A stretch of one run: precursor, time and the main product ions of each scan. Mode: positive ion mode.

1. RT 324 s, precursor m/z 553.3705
| mass/charge | I(rel) |
| ---: | ---: |
| 313.1811 | 7 |
| 357.2634 | 12 |
| 550.6317 | 100 |
| 551.3951 | 11 |
| 551.6350 | 71 |

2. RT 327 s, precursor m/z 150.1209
| mass/charge | I(rel) |
| ---: | ---: |
| 120.0771 | 2 |
| 134.0922 | 15 |
| 135.1005 | 52 |
| 136.1028 | 7 |
| 150.1239 | 100 |

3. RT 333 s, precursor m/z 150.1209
| mass/charge | I(rel) |
| ---: | ---: |
| 120.0733 | 2 |
| 134.0908 | 10 |
| 135.0985 | 45 |
| 136.1010 | 4 |
| 150.1239 | 100 |

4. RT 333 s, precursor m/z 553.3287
| mass/charge | I(rel) |
| ---: | ---: |
| 298.3483 | 4 |
| 441.2154 | 14 |
| 442.2172 | 5 |
| 497.2778 | 100 |
| 498.2809 | 27 |
| 499.2827 | 4 |
| 550.6270 | 92 |
| 551.6284 | 55 |

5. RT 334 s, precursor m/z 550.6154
| mass/charge | I(rel) |
| ---: | ---: |
| 298.3452 | 23 |
| 299.3524 | 7 |
| 385.1549 | 4 |
| 441.2163 | 18 |
| 497.2766 | 100 |
| 498.2855 | 14 |
| 547.4022 | 4 |

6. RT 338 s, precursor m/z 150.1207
| mass/charge | I(rel) |
| ---: | ---: |
| 120.0762 | 2 |
| 134.0910 | 12 |
| 135.0991 | 62 |
| 136.1018 | 7 |
| 150.1234 | 100 |

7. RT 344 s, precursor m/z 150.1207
| mass/charge | I(rel) |
| ---: | ---: |
| 120.0737 | 3 |
| 134.0908 | 11 |
| 135.0979 | 55 |
| 136.1004 | 8 |
| 150.1230 | 100 |

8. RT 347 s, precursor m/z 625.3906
| mass/charge | I(rel) |
| ---: | ---: |
| 263.1990 | 6 |
| 313.1797 | 100 |
| 314.0540 | 4 |
| 314.1806 | 72 |
| 315.1828 | 27 |
| 340.3542 | 6 |
| 553.3844 | 24 |
| 554.3919 | 42 |
| 555.3909 | 28 |
| 556.3953 | 10 |

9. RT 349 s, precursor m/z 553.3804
| mass/charge | I(rel) |
| ---: | ---: |
| 263.1979 | 4 |
| 313.1822 | 100 |
| 314.1840 | 14 |
| 315.1782 | 5 |
| 550.6252 | 5 |
| 551.6276 | 3 |
| 553.3877 | 32 |

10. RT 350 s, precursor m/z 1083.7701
| mass/charge | I(rel) |
| ---: | ---: |
| 263.1983 | 3 |
| 313.1822 | 89 |
| 314.1838 | 11 |
| 315.1794 | 4 |
| 553.3900 | 100 |
| 554.3918 | 28 |
| 555.3898 | 7 |

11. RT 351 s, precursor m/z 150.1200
| mass/charge | I(rel) |
| ---: | ---: |
| 120.0744 | 3 |
| 134.0905 | 21 |
| 135.0987 | 55 |
| 136.1025 | 8 |
| 150.1234 | 100 |

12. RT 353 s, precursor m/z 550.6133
| mass/charge | I(rel) |
| ---: | ---: |
| 263.2002 | 6 |
| 298.3483 | 4 |
| 313.1805 | 100 |
| 314.1826 | 8 |

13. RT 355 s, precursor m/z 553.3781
| mass/charge | I(rel) |
| ---: | ---: |
| 263.1983 | 6 |
| 298.3464 | 4 |
| 312.1712 | 3 |
| 313.1810 | 100 |
| 314.1841 | 17 |
| 315.1810 | 7 |
| 550.6257 | 84 |
| 551.6282 | 65 |

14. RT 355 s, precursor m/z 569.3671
| mass/charge | I(rel) |
| ---: | ---: |
| 150.1267 | 42 |
| 158.9624 | 100 |
| 226.9525 | 83 |
| 322.8588 | 33 |
| 344.8450 | 22 |
| 362.8476 | 40 |
| 430.8298 | 24 |
| 483.8034 | 22 |
| 566.4080 | 52 |
| 567.4617 | 77 |

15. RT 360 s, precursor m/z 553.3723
| mass/charge | I(rel) |
| ---: | ---: |
| 298.3466 | 8 |
| 299.3560 | 3 |
| 312.1800 | 9 |
| 313.1801 | 37 |
| 314.1870 | 6 |
| 550.6295 | 100 |
| 551.6333 | 62 |

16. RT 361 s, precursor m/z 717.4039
| mass/charge | I(rel) |
| ---: | ---: |
| 150.1194 | 4 |
| 193.1569 | 5 |
| 240.0248 | 5 |
| 330.8901 | 6 |
| 348.8997 | 6 |
| 398.8747 | 5 |
| 441.2174 | 23 |
| 442.2235 | 6 |
| 497.2816 | 100 |
| 498.2826 | 27 |
| 540.8071 | 4 |
| 661.3729 | 3 |
| 673.4508 | 4 |
| 709.0731 | 4 |
| 715.4341 | 4 |

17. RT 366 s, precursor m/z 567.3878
| mass/charge | I(rel) |
| ---: | ---: |
| 158.9604 | 47 |
| 226.9546 | 100 |
| 277.2096 | 9 |
| 313.1805 | 91 |
| 314.1895 | 8 |
| 322.8716 | 9 |
| 327.2002 | 86 |
| 328.1959 | 29 |
| 391.8770 | 5 |
| 564.3526 | 6 |
| 565.4304 | 9 |

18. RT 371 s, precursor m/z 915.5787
| mass/charge | I(rel) |
| ---: | ---: |
| 571.3235 | 31 |
| 753.5566 | 100 |

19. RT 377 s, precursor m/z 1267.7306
| mass/charge | I(rel) |
| ---: | ---: |
| 897.5713 | 4 |
| 1196.7350 | 4 |
| 1197.7625 | 39 |
| 1198.7593 | 32 |
| 1199.7743 | 100 |
| 1200.7749 | 62 |
| 1201.7814 | 20 |
| 1202.7905 | 7 |

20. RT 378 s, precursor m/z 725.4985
| mass/charge | I(rel) |
| ---: | ---: |
| 137.1277 | 3 |
| 150.1233 | 5 |
| 299.2592 | 13 |
| 461.3282 | 4 |
| 483.2938 | 100 |
| 484.2968 | 31 |
| 485.2982 | 12 |
| 685.4338 | 24 |
| 686.4351 | 21 |
| 722.4514 | 5 |
| 723.6806 | 5 |

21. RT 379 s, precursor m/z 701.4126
| mass/charge | I(rel) |
| ---: | ---: |
| 158.9570 | 27 |
| 226.9520 | 100 |
| 466.3003 | 23 |
| 589.3071 | 29 |
| 590.3088 | 25 |
| 617.3828 | 20 |
| 629.3315 | 57 |
| 644.3646 | 23 |
| 645.3690 | 28 |
| 646.3641 | 22 |
| 699.5122 | 20 |

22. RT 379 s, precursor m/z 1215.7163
| mass/charge | I(rel) |
| ---: | ---: |
| 226.9530 | 71 |
| 259.1766 | 32 |
| 506.0847 | 33 |
| 701.4482 | 21 |
| 725.5162 | 37 |
| 1105.6671 | 24 |
| 1160.7197 | 23 |
| 1200.8004 | 27 |
| 1211.7250 | 31 |
| 1212.7328 | 44 |
| 1213.7504 | 100 |

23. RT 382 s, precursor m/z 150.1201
| mass/charge | I(rel) |
| ---: | ---: |
| 120.0750 | 13 |
| 134.0926 | 28 |
| 135.1006 | 100 |
| 136.1040 | 23 |

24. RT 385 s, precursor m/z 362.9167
| mass/charge | I(rel) |
| ---: | ---: |
| 158.9610 | 100 |
| 226.9605 | 23 |

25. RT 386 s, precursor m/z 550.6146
| mass/charge | I(rel) |
| ---: | ---: |
| 298.3480 | 38 |
| 504.7837 | 18 |
| 507.3633 | 100 |
| 509.3793 | 36 |
| 511.3944 | 28 |

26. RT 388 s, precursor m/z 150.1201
| mass/charge | I(rel) |
| ---: | ---: |
| 120.0766 | 5 |
| 134.0922 | 21 |
| 135.1001 | 100 |
| 136.1030 | 16 |

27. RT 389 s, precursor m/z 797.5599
| mass/charge | I(rel) |
| ---: | ---: |
| 150.1255 | 72 |
| 219.1708 | 91 |
| 731.0700 | 100 |

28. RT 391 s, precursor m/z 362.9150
| mass/charge | I(rel) |
| ---: | ---: |
| 158.9621 | 61 |
| 226.9523 | 100 |

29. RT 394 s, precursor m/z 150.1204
| mass/charge | I(rel) |
| ---: | ---: |
| 120.0749 | 3 |
| 134.0912 | 12 |
| 135.0996 | 49 |
| 136.1023 | 6 |
| 150.1244 | 100 |

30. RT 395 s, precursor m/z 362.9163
| mass/charge | I(rel) |
| ---: | ---: |
| 158.9655 | 100 |
| 300.8872 | 26 |

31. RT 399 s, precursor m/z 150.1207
| mass/charge | I(rel) |
| ---: | ---: |
| 120.0721 | 3 |
| 134.0906 | 16 |
| 135.0985 | 50 |
| 136.1025 | 7 |
| 150.1232 | 100 |

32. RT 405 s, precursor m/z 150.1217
| mass/charge | I(rel) |
| ---: | ---: |
| 134.0915 | 12 |
| 135.0993 | 49 |
| 136.1006 | 5 |
| 150.1238 | 100 |

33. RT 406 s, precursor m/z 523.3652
| mass/charge | I(rel) |
| ---: | ---: |
| 412.8347 | 74 |
| 481.4070 | 68 |
| 483.3787 | 49 |
| 520.2776 | 55 |
| 521.4118 | 100 |

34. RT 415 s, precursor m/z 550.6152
| mass/charge | I(rel) |
| ---: | ---: |
| 158.9677 | 29 |
| 298.3523 | 42 |
| 507.3689 | 100 |
| 508.3589 | 32 |
| 509.4039 | 33 |
| 511.4018 | 55 |

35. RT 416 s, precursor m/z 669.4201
| mass/charge | I(rel) |
| ---: | ---: |
| 158.9630 | 100 |
| 667.6383 | 71 |

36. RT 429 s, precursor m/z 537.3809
| mass/charge | I(rel) |
| ---: | ---: |
| 369.2022 | 1 |
| 537.3851 | 100 |

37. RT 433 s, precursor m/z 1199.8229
| mass/charge | I(rel) |
| ---: | ---: |
| 537.3938 | 100 |
| 538.3964 | 25 |
| 539.3917 | 8 |
| 685.4333 | 46 |
| 686.4344 | 19 |
| 687.4376 | 4 |

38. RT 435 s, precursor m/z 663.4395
| mass/charge | I(rel) |
| ---: | ---: |
| 327.0738 | 12 |
| 383.1382 | 36 |
| 384.1425 | 8 |
| 439.2000 | 70 |
| 440.2022 | 16 |
| 495.2631 | 100 |
| 496.2669 | 32 |
| 497.2684 | 6 |
| 551.3247 | 53 |
| 552.3278 | 19 |
| 553.3320 | 4 |
| 607.3886 | 12 |
| 608.3897 | 6 |

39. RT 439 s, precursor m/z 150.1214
| mass/charge | I(rel) |
| ---: | ---: |
| 120.0751 | 2 |
| 134.0927 | 10 |
| 135.0998 | 54 |
| 136.1042 | 10 |
| 150.1244 | 100 |

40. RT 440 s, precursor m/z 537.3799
| mass/charge | I(rel) |
| ---: | ---: |
| 369.2063 | 100 |
| 370.2115 | 36 |

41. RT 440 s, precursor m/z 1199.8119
| mass/charge | I(rel) |
| ---: | ---: |
| 537.3948 | 100 |
| 538.3991 | 30 |
| 539.3961 | 9 |
| 685.4365 | 44 |
| 686.4414 | 20 |
| 687.4415 | 4 |

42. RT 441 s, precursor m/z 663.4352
| mass/charge | I(rel) |
| ---: | ---: |
| 150.1266 | 15 |
| 251.0418 | 7 |
| 327.0753 | 13 |
| 363.1857 | 6 |
| 383.1436 | 32 |
| 384.1441 | 19 |
| 385.1350 | 8 |
| 439.2072 | 59 |
| 440.2078 | 18 |
| 458.1873 | 7 |
| 495.2653 | 100 |
| 496.2668 | 25 |
| 497.2726 | 5 |
| 551.3248 | 51 |
| 552.3367 | 15 |
| 600.7452 | 7 |
| 607.3839 | 15 |
| 661.5588 | 9 |

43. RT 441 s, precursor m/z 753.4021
| mass/charge | I(rel) |
| ---: | ---: |
| 230.9370 | 3 |
| 685.4337 | 100 |
| 686.4386 | 58 |
| 687.4459 | 12 |
| 688.4326 | 5 |
| 709.3726 | 4 |

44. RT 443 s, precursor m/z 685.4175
| mass/charge | I(rel) |
| ---: | ---: |
| 216.9148 | 72 |
| 362.4086 | 72 |
| 496.2686 | 78 |
| 645.4734 | 76 |
| 682.4548 | 100 |
| 683.4281 | 74 |

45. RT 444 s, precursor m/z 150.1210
| mass/charge | I(rel) |
| ---: | ---: |
| 120.0750 | 2 |
| 134.0898 | 14 |
| 135.0985 | 61 |
| 136.1006 | 8 |
| 150.1231 | 100 |

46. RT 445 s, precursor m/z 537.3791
| mass/charge | I(rel) |
| ---: | ---: |
| 158.9646 | 100 |
| 369.1919 | 63 |
| 495.3680 | 56 |
| 497.3717 | 60 |

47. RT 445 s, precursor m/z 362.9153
| mass/charge | I(rel) |
| ---: | ---: |
| 158.9599 | 100 |

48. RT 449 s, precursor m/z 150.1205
| mass/charge | I(rel) |
| ---: | ---: |
| 120.0751 | 3 |
| 121.0812 | 2 |
| 134.0908 | 13 |
| 135.0989 | 58 |
| 136.1010 | 8 |
| 150.1230 | 100 |

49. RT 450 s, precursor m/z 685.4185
| mass/charge | I(rel) |
| ---: | ---: |
| 150.1243 | 98 |
| 366.9096 | 70 |
| 412.8269 | 95 |
| 432.8432 | 73 |
| 553.3271 | 100 |
| 604.7634 | 93 |
| 683.4316 | 79 |

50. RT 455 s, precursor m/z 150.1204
| mass/charge | I(rel) |
| ---: | ---: |
| 120.0761 | 2 |
| 134.0918 | 13 |
| 135.0995 | 51 |
| 136.1029 | 7 |
| 150.1243 | 100 |

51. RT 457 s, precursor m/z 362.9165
| mass/charge | I(rel) |
| ---: | ---: |
| 158.9627 | 100 |

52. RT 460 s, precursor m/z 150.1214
| mass/charge | I(rel) |
| ---: | ---: |
| 134.0905 | 13 |
| 135.0986 | 45 |
| 136.1017 | 7 |
| 150.1239 | 100 |

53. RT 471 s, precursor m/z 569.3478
| mass/charge | I(rel) |
| ---: | ---: |
| 158.9606 | 56 |
| 226.9505 | 100 |
| 227.9528 | 12 |
| 228.9587 | 8 |

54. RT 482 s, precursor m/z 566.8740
| mass/charge | I(rel) |
| ---: | ---: |
| 158.9601 | 81 |
| 226.9516 | 100 |
| 525.4064 | 20 |
| 550.5105 | 6 |

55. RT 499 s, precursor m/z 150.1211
| mass/charge | I(rel) |
| ---: | ---: |
| 120.0751 | 3 |
| 134.0908 | 16 |
| 135.0987 | 66 |
| 136.1011 | 9 |
| 150.1232 | 100 |

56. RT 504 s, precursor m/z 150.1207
| mass/charge | I(rel) |
| ---: | ---: |
| 120.0770 | 2 |
| 134.0909 | 12 |
| 135.0997 | 46 |
| 136.1025 | 6 |
| 150.1243 | 100 |

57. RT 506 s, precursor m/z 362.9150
| mass/charge | I(rel) |
| ---: | ---: |
| 158.9629 | 100 |
| 226.9498 | 60 |
| 300.8851 | 32 |

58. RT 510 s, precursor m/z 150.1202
| mass/charge | I(rel) |
| ---: | ---: |
| 120.0746 | 2 |
| 134.0910 | 11 |
| 135.0994 | 52 |
| 136.1012 | 4 |
| 150.1240 | 100 |

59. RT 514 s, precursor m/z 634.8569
| mass/charge | I(rel) |
| ---: | ---: |
| 158.9580 | 55 |
| 184.1450 | 7 |
| 226.9528 | 100 |
| 227.9514 | 8 |
| 362.9089 | 12 |
| 390.8458 | 9 |
| 550.5494 | 5 |
| 565.1263 | 6 |
| 565.4218 | 79 |
| 566.4202 | 38 |
| 567.4423 | 8 |
| 589.4150 | 6 |
| 593.4753 | 11 |
| 596.4704 | 13 |
| 633.3186 | 6 |

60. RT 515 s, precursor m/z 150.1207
| mass/charge | I(rel) |
| ---: | ---: |
| 120.0737 | 2 |
| 134.0915 | 13 |
| 135.0987 | 52 |
| 136.1018 | 6 |
| 150.1235 | 100 |

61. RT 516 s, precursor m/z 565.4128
| mass/charge | I(rel) |
| ---: | ---: |
| 158.9597 | 52 |
| 226.9506 | 100 |
| 227.9572 | 6 |
| 230.9230 | 3 |
| 298.9203 | 5 |
| 397.2358 | 4 |
| 430.9068 | 4 |
| 502.8922 | 3 |
| 523.3883 | 4 |

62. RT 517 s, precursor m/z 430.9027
| mass/charge | I(rel) |
| ---: | ---: |
| 158.9601 | 100 |
| 159.9565 | 5 |
| 226.9497 | 77 |
| 428.2249 | 13 |

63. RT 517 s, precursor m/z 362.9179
| mass/charge | I(rel) |
| ---: | ---: |
| 158.9607 | 100 |
| 226.9490 | 55 |
| 230.0554 | 35 |
| 361.1641 | 13 |

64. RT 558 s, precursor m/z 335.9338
| mass/charge | I(rel) |
| ---: | ---: |
| 143.0949 | 7 |
| 247.1774 | 8 |
| 247.8622 | 8 |
| 258.8973 | 18 |
| 276.9088 | 44 |
| 277.9051 | 7 |
| 278.9055 | 7 |
| 286.9047 | 9 |
| 292.9196 | 7 |
| 294.9180 | 100 |
| 295.9149 | 19 |
| 296.9176 | 14 |
| 304.8393 | 7 |
| 307.2034 | 7 |
| 312.9285 | 25 |
| 313.9303 | 9 |
| 314.9306 | 9 |
| 317.9338 | 8 |

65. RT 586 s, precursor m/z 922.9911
| mass/charge | I(rel) |
| ---: | ---: |
| 319.9359 | 15 |
| 321.9276 | 17 |
| 350.9690 | 9 |
| 431.9377 | 15 |
| 453.9465 | 15 |
| 543.9567 | 15 |
| 545.9492 | 14 |
| 565.9568 | 24 |
| 566.9564 | 12 |
| 657.9728 | 15 |
| 677.9688 | 70 |
| 678.9768 | 12 |
| 789.9836 | 100 |
| 791.0016 | 24 |
| 826.6464 | 14 |
| 923.0032 | 73 |

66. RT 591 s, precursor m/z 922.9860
| mass/charge | I(rel) |
| ---: | ---: |
| 321.9308 | 61 |
| 341.9400 | 21 |
| 342.9389 | 23 |
| 411.9519 | 20 |
| 433.9577 | 25 |
| 441.9922 | 20 |
| 453.9590 | 37 |
| 475.9317 | 30 |
| 563.9504 | 21 |
| 565.9618 | 84 |
| 658.0001 | 52 |
| 674.1888 | 30 |
| 677.9843 | 100 |
| 678.9771 | 38 |
| 789.9880 | 91 |

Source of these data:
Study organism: Multiple
Mass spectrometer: micrOTOF-Q II
Preparation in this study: Ethyl acetate extracts of isolate cultures; LC-MS on micrOTOF-Q II.
Extract: ethyl acetate
Treatment: root exudate added
Strain: isolate 231
